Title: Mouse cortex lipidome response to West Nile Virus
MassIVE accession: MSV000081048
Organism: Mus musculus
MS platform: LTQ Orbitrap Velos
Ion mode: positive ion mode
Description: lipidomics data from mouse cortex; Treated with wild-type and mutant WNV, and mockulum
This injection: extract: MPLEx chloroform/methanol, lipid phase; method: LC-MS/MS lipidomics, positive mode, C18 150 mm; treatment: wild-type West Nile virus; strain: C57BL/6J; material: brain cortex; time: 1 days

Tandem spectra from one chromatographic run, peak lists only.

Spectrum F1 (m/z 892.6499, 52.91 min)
385.196  7
521.161  7
564.221  10
571.328  5
608.123  4
627.593  6
651.585  10
707.540  10
709.411  100
710.521  11
794.517  9
805.597  12
829.851  7
832.476  7
833.346  44
834.652  5
874.750  17
875.586  6

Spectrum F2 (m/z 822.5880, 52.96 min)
184.026  100
185.003  24
186.019  9
637.551  6
763.566  21

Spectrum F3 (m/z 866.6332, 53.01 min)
430.274  16
431.442  17
528.435  16
568.606  16
647.796  14
648.559  26
683.151  21
725.699  100
755.120  31
768.686  18
773.603  19
784.467  22
807.373  40
808.111  20
810.437  13
823.610  13
830.865  20
848.684  22

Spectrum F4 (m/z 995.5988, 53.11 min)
220.088  11
232.088  9
330.065  69
373.107  100
623.502  11

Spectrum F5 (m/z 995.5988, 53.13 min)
232.040  5
330.049  44
373.103  100
623.557  6
952.627  30

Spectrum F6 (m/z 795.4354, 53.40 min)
183.968  78
185.047  11
186.085  11
311.258  7
404.166  7
612.698  19
614.538  9
615.745  65
617.815  14
632.731  8
633.625  32
654.550  100
697.596  32
736.597  96
737.203  7
750.525  7
777.623  9
780.122  8

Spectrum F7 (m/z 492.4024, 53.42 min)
268.234  6
284.270  9
307.156  4
404.047  6
419.424  4
434.331  5
447.356  100
464.553  11
474.339  9

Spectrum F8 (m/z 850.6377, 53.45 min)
184.151  35
431.471  17
546.458  46
568.020  13
585.602  12
609.614  100
665.535  51
678.588  43
727.538  21
791.425  39
832.604  35

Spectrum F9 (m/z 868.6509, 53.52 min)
448.267  9
497.112  8
528.395  9
584.462  12
602.499  10
603.551  7
605.800  6
683.763  10
727.751  25
758.712  5
770.712  12
781.692  9
809.640  24
810.524  12
821.878  6
835.447  6
850.674  10
868.659  100

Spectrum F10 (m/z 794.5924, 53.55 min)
184.063  62
185.014  11
341.243  6
372.247  6
473.091  6
528.602  7
611.622  5
614.652  70
632.618  28
652.584  6
653.762  6
655.962  4
674.545  4
735.633  100
776.661  11
794.602  35

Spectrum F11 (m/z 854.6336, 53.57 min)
342.266  12
471.225  36
499.363  14
532.330  31
597.522  46
601.864  54
611.475  57
627.565  34
756.626  100
788.728  24
795.549  86
812.543  26
817.691  29
836.839  22
837.681  24
838.746  58
842.108  70

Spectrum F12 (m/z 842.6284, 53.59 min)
655.615  12
656.673  19
657.588  100
701.520  26
783.634  4

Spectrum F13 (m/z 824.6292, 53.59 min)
99.046  6
184.073  100
185.076  7
201.111  11
206.115  6
221.071  6
242.055  8
262.036  5
290.779  6
309.964  7
311.294  10
608.928  6
790.519  5

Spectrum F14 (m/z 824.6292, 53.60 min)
225.070  85
448.383  16
489.111  49
541.110  100
562.325  26
701.615  67
743.693  31
800.272  28
819.798  78

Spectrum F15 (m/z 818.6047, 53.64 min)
183.987  94
635.598  25
677.570  4
720.574  9
758.891  5
759.615  100
800.599  5

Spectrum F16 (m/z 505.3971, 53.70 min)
265.157  50
268.899  100
283.156  26
301.107  39
399.173  32
416.399  26
422.109  24
487.438  37
488.441  22

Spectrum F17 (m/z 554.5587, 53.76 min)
206.165  43
220.262  70
242.285  76
429.404  29
499.283  100
503.755  36
532.141  33
536.462  79

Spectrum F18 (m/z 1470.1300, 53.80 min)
98.984  4
125.000  11
184.073  100
185.077  13

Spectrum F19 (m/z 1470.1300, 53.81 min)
734.875  100
735.617  76
736.500  24
737.607  4
748.670  13
749.642  11
917.697  5
918.690  5

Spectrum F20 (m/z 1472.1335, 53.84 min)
125.000  5
184.073  100
185.077  22
186.077  12

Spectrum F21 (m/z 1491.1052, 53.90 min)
573.496  14
574.536  4
697.522  18
698.513  7
748.581  10
749.663  5
756.604  100
757.587  43

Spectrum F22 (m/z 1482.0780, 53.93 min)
734.669  100
735.516  5
746.676  5
747.730  21
748.636  11
749.837  10
917.969  4
986.714  9
1113.451  7
1422.309  7

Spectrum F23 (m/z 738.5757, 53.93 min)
184.073  100
185.077  44
186.077  46
187.081  10

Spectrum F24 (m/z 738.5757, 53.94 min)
183.965  100
184.978  55
185.969  40
187.088  11

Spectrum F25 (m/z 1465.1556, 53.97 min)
731.635  47
732.675  10
734.641  48
745.883  12
748.479  10
837.724  7
917.676  100
1406.255  6

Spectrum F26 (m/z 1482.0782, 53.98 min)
734.583  55
735.601  100
736.563  63

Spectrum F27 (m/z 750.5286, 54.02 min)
364.256  73
365.248  100
366.273  64
385.267  23
386.237  48
387.380  28
609.652  5
731.791  8
732.655  29

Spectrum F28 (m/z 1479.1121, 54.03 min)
734.677  76
735.667  41
743.868  33
744.730  100
745.686  45
746.563  11
748.543  32
758.544  20
869.849  6
927.548  9
1111.781  15
1112.462  18
1113.380  12
1204.969  10
1420.395  11
1420.996  7

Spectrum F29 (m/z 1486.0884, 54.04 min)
570.573  30
571.518  82
695.816  13
753.755  100
754.754  87
1119.365  13
1465.230  10
1468.385  9

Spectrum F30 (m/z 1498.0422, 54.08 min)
634.435  15
734.990  61
735.772  100
736.791  59
737.724  19
748.734  47
749.627  46
750.891  18
760.629  43
761.731  68
762.717  92
946.805  18
1130.600  68
1131.377  53
1223.407  12
1224.271  12
1438.089  12
1469.569  14

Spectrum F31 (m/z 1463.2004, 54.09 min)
367.017  12
731.617  100
732.770  34
914.805  55
915.836  54
1206.984  6

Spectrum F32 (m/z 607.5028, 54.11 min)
137.103  5
149.177  6
177.174  5
185.213  7
189.193  6
219.226  12
237.195  5
247.172  8
249.220  11
257.196  5
268.317  8
269.179  5
277.912  8
279.257  100
291.099  5
393.348  10
533.668  9
561.953  8

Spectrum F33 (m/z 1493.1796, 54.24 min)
731.638  42
732.732  50
733.760  10
760.624  54
761.634  67
762.707  12
774.599  6
775.555  8
864.829  4
943.675  57
944.685  100
945.677  27

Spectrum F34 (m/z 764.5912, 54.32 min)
184.073  100
185.077  42
186.077  44
187.081  10

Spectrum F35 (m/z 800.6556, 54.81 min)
124.998  4
184.073  100
185.076  26
186.075  7
198.088  37
254.198  4
302.300  5
329.352  5
357.902  4
735.237  5

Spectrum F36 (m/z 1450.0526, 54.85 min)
361.256  13
362.323  9
364.234  35
365.244  16
583.561  7
584.515  9
585.632  4
724.553  56
725.572  100
726.562  54
946.858  6
947.804  14
948.882  15

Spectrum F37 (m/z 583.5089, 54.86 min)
129.045  9
171.093  7
175.113  7
201.233  22
269.261  15
279.307  56
283.239  8
289.283  25
343.219  14
425.518  16
427.513  9
436.461  11
455.289  10
491.500  21
527.248  38
547.430  17
555.682  14
565.582  100

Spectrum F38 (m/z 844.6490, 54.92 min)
478.438  6
484.501  13
562.421  11
657.686  33
658.766  5
659.513  72
660.745  8
703.637  100
721.568  17
757.450  41
784.652  28
785.925  66
786.682  23
796.935  6
799.206  28
809.479  23

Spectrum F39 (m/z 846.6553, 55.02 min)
184.160  13
341.206  18
427.443  14
489.699  18
520.241  13
562.380  20
564.253  15
627.576  100
680.399  14
748.811  17
765.327  21
776.401  11
786.658  17
787.529  13
788.860  53
809.732  18
810.834  19
828.532  47

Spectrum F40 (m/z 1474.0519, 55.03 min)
361.332  6
364.325  24
390.277  18
484.451  5
583.674  9
609.641  8
700.606  5
724.553  58
732.542  8
737.783  7
750.480  100
782.475  11
788.633  4
972.727  16
1188.135  4
1438.011  4
1455.848  4

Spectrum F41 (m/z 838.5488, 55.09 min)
184.084  8
185.049  5
428.220  5
510.363  4
553.096  4
571.501  9
583.573  4
603.182  8
651.500  6
652.798  11
653.657  100
740.646  10
838.539  17

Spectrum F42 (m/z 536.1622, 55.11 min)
149.045  57
167.055  14
221.084  12
223.063  11
239.094  6
281.050  77
299.061  100
326.965  5
341.017  11
344.975  23
359.028  16
415.035  47

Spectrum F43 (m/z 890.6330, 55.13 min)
292.169  20
390.211  18
488.313  19
603.621  32
649.597  7
651.446  55
652.252  14
705.835  28
749.594  100
750.812  7
773.738  7
786.548  13
787.691  18
803.519  9
807.905  9
809.047  29
847.687  69
872.606  8

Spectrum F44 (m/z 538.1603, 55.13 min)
149.045  100
150.043  14
151.041  28
167.055  24
221.084  14
223.065  12
281.050  66
282.051  30
283.048  73
299.061  82
300.062  41
301.058  97
343.014  14
344.975  14
345.976  11
346.973  37
361.025  20
417.034  68

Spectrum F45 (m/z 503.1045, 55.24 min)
147.065  5
149.044  100
167.055  21
221.084  21
239.094  9
281.050  50
299.061  65
326.965  10
341.017  11
344.975  43
359.028  17
415.035  35

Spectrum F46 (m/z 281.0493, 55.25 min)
165.125  8
170.162  6
196.207  7
198.180  5
221.178  6
245.237  44
263.216  100

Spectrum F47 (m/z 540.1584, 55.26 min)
149.045  71
150.043  17
151.041  56
281.050  23
282.051  19
283.048  77
284.048  27
285.044  28
299.061  27
300.062  25
301.058  100
302.058  33
303.056  45
346.973  28
348.970  22
417.034  20
418.034  15
419.032  51

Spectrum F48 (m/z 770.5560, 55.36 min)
184.081  16
606.624  9
627.561  8
628.580  10
629.575  100
711.625  7
727.489  15
756.473  4

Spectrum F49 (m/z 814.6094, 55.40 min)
164.008  5
184.073  100
185.076  38
186.077  36
187.081  7
673.514  13

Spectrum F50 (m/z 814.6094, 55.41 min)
183.957  31
185.111  14
186.067  17
188.072  4
629.562  4
673.603  67
691.584  7
771.564  100

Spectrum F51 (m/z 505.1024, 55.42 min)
120.010  8
149.044  100
150.044  9
151.041  23
167.055  19
239.093  10
270.204  8
281.051  33
282.052  9
283.048  31
299.059  33
300.059  11
301.059  35
343.015  10
346.973  39
357.706  9
361.022  9
417.032  20

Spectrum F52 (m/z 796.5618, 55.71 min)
627.526  11
653.436  37
654.602  27
655.574  100

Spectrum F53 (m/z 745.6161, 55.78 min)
183.997  59
281.280  100
604.651  96
666.635  17
703.076  15
727.716  59

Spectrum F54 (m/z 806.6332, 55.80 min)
184.027  100
387.199  9
449.936  16
651.531  30
747.340  6
763.936  17
778.683  4

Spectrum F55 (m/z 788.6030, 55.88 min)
184.065  100
184.977  18
186.063  23
341.307  6
367.034  15
368.293  7
407.496  12
460.403  8
476.200  6
503.134  23
541.452  12
549.577  5
581.451  16
651.435  5
690.501  18
745.445  11
779.779  26

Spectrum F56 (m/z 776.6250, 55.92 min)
184.011  100
185.032  32
186.057  6
416.357  5

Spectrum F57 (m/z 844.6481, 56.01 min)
184.072  45
211.188  52
353.118  40
374.070  46
455.192  42
464.248  56
484.130  18
603.621  52
633.458  29
682.686  100
827.393  60

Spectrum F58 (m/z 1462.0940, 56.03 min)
100.045  6
184.073  100
422.259  6
431.181  7
522.484  6
577.067  6
577.524  17
578.522  14
603.524  28
604.536  24
635.634  6
730.225  7
916.982  6
1268.623  10
1285.826  7
1297.281  21
1408.507  7
1409.574  6

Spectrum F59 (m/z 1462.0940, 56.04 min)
577.580  69
578.591  47
603.576  94
604.628  67
718.533  66
719.618  41
732.684  7
744.566  100
745.614  64
758.653  13

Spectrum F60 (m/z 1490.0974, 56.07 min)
603.569  57
604.577  100
605.582  41
744.507  37
745.561  66
746.589  29
